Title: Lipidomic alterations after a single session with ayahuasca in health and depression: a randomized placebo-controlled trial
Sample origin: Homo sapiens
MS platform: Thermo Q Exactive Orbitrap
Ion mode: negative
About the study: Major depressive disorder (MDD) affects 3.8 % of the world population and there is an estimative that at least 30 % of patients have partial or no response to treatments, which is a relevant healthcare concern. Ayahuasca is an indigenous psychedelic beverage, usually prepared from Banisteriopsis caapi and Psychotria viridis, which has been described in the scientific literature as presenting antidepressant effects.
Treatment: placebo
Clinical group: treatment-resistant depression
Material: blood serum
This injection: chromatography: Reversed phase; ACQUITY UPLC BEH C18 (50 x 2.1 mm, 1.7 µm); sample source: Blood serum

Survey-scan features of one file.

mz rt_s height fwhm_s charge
228.045 674 2.4e5 13 -
747.582 675 3.8e5 17 1
802.811 675 3.1e5 7 -
859.618 675 2.6e5 13 -
125.097 675 2.0e5 13 -
140.973 675 1.7e5 24 -
782.592 675 3.5e5 21 -
144.111 675 3.0e5 7 -
447.271 675 3.0e5 78 -
494.341 675 2.2e5 9 -
403.270 675 2.1e5 17 -
843.593 675 1.8e5 4 -
963.551 676 3.6e5 14 -
928.640 676 3.3e5 3 -
872.596 676 3.2e5 9 -
871.592 676 3.0e5 7 -
1075.593 676 2.8e5 14 -
977.922 676 2.5e5 14 -
227.092 676 2.5e5 9 -
927.577 676 2.5e5 6 -
971.832 676 2.3e5 9 -
448.997 676 2.2e5 17 -
287.187 676 2.1e5 7 -
800.556 677 2.7e5 18 -
215.165 677 2.3e5 7 -
495.225 677 1.9e5 7 -
873.588 678 3.1e5 13 -
473.239 678 1.9e5 9 -
479.483 678 3.4e5 6 -
197.044 678 1.9e5 11 -
764.600 678 1.9e5 8 -
748.529 679 3.2e5 9 -
850.633 679 3.1e5 17 -
373.223 679 2.2e5 11 -
287.045 679 2.2e5 40 -
285.026 679 2.0e5 4 -
1113.568 680 2.5e5 14 -
843.854 680 4.0e5 9 -
849.632 680 3.6e5 19 -
931.607 680 3.3e5 16 -
280.979 680 3.1e5 58 -
1111.569 680 3.0e5 11 -
306.027 680 3.0e5 34 -
457.999 680 2.9e5 43 -
756.569 680 2.6e5 11 -
627.018 680 2.5e5 33 -
351.252 681 2.8e5 63 -
643.555 681 2.6e5 6 -
801.552 681 2.5e5 11 -
237.993 681 2.1e5 4 -
125.995 681 2.1e5 10 -
203.983 681 2.0e5 4 -
194.989 682 2.6e5 23 -
457.245 682 2.2e5 10 -
591.572 682 2.0e5 9 -
1007.633 682 2.0e5 4 -
422.302 683 3.2e5 91 -
419.240 683 2.4e5 14 -
367.285 683 2.2e5 5 -
355.011 683 2.0e5 14 -
217.014 683 4.1e5 11 -
531.317 683 2.3e5 11 -
238.990 683 2.2e5 14 -
389.290 683 1.7e5 7 -
125.043 684 2.7e5 81 -
300.081 684 2.5e5 7 -
885.901 684 2.3e5 8 -
676.706 684 2.2e5 6 -
459.224 684 2.0e5 6 -
445.208 684 2.0e5 11 -
317.124 684 2.0e5 5 -
592.282 684 2.0e5 6 -
418.216 684 1.9e5 6 -
193.962 684 1.6e5 11 -
661.687 685 3.7e5 9 1
327.190 685 2.5e5 24 -
419.265 685 2.4e5 10 -
700.618 685 2.4e5 14 -
521.530 686 3.5e5 14 -
509.355 686 2.9e5 7 -
475.175 686 2.6e5 53 -
198.976 686 2.0e5 13 -
377.218 686 1.9e5 4 -
473.280 687 3.2e5 32 -
169.051 687 1.8e5 9 -
341.160 687 1.7e5 3 -
231.124 688 1.7e5 6 -
144.111 689 2.4e5 8 -
397.332 689 2.0e5 6 -
523.256 689 2.0e5 5 -
336.965 689 1.8e5 6 -
203.093 689 1.7e5 6 -
470.279 690 3.0e5 27 -
401.182 690 2.3e5 4 -
355.176 690 2.1e5 4 -
224.023 690 1.9e5 17 -
347.208 690 1.9e5 9 -
182.989 690 1.7e5 4 -
216.918 690 1.7e5 11 -
437.026 690 1.6e5 5 -
295.095 690 1.6e5 9 -
703.734 691 3.8e5 7 1
549.561 691 2.8e5 19 -
110.976 691 2.6e5 12 -
335.127 691 1.8e5 17 -
243.196 691 1.7e5 9 -
360.017 691 1.7e5 6 -
203.983 691 1.7e5 13 -
847.652 691 3.0e5 20 -
927.948 691 2.5e5 4 -
243.087 691 2.2e5 9 -
501.307 691 1.8e5 10 -
276.959 692 3.6e5 75 -
383.317 692 2.4e5 6 -
445.208 692 2.2e5 3 -
717.749 693 3.7e5 8 -
487.291 693 2.3e5 12 -
315.254 693 2.3e5 9 -
483.173 693 1.9e5 11 -
397.162 693 1.8e5 6 -
563.577 693 1.7e5 6 -
431.192 693 1.7e5 6 -
257.052 693 2.4e5 20 -
515.284 693 1.6e5 6 -
643.555 694 2.6e5 104 -
465.987 694 2.2e5 19 -
385.223 694 2.1e5 12 -
143.035 694 2.1e5 12 -
283.118 694 1.8e5 8 -
141.053 694 1.6e5 6 -
173.004 695 2.6e5 39 -
337.205 695 2.4e5 29 -
467.205 695 2.2e5 20 -
381.168 695 1.9e5 12 -
297.170 695 1.8e5 8 -
170.911 696 2.2e5 22 -
116.929 696 2.9e5 39 -
745.781 696 2.9e5 7 -
457.281 696 2.5e5 86 -
227.053 696 2.3e5 11 -
145.087 696 1.9e5 6 -
321.111 696 1.8e5 8 -
759.796 697 3.5e5 7 -
469.158 697 2.3e5 21 -
375.179 697 1.8e5 8 -
605.624 697 1.6e5 8 -
418.215 698 2.3e5 17 -
431.265 698 2.0e5 18 -
195.103 698 1.8e5 16 -
593.277 698 1.7e5 7 -
441.018 698 1.7e5 11 -
427.234 698 1.6e5 11 -
343.249 698 1.4e5 5 -
391.197 699 3.4e5 105 -
425.327 699 2.4e5 14 -
485.309 699 2.2e5 5 -
197.118 699 1.8e5 7 -
166.087 699 1.6e5 7 -
477.270 700 3.2e5 61 -
369.128 700 3.1e5 42 -
206.995 700 3.0e5 99 -
208.016 700 2.3e5 22 -
409.332 700 1.9e5 4 -
209.067 701 3.1e5 43 -
787.827 701 2.6e5 4 -
135.045 701 2.5e5 47 -
436.183 701 2.2e5 6 -
319.176 701 3.4e5 58 -
531.317 701 2.4e5 19 -
131.071 701 1.8e5 9 -
473.282 702 3.9e5 15 -
419.265 702 3.3e5 62 -
217.014 702 3.2e5 8 -
531.283 703 3.2e5 61 -
141.023 703 3.1e5 12 -
801.843 703 2.5e5 7 -
1163.892 703 1.8e5 5 -
267.233 703 1.6e5 5 -
339.158 703 1.6e5 7 -
395.353 703 1.7e5 5 -
383.207 703 1.6e5 4 -
341.270 704 3.6e5 99 -
200.174 704 2.8e5 91 -
668.602 704 2.7e5 32 -
256.200 704 2.7e5 90 -
399.239 704 2.7e5 107 -
357.228 704 2.5e5 22 -
380.157 704 2.3e5 4 -
165.067 704 2.2e5 19 -
627.018 704 2.1e5 9 -
377.967 704 2.1e5 12 -
279.163 704 1.9e5 6 -
264.161 704 1.9e5 13 -
461.312 704 1.9e5 10 -
270.252 705 3.8e5 74 -
501.271 705 2.8e5 9 -
297.135 705 2.6e5 14 -
396.147 705 2.1e5 19 -
387.239 705 2.1e5 14 -
355.176 705 1.8e5 9 -
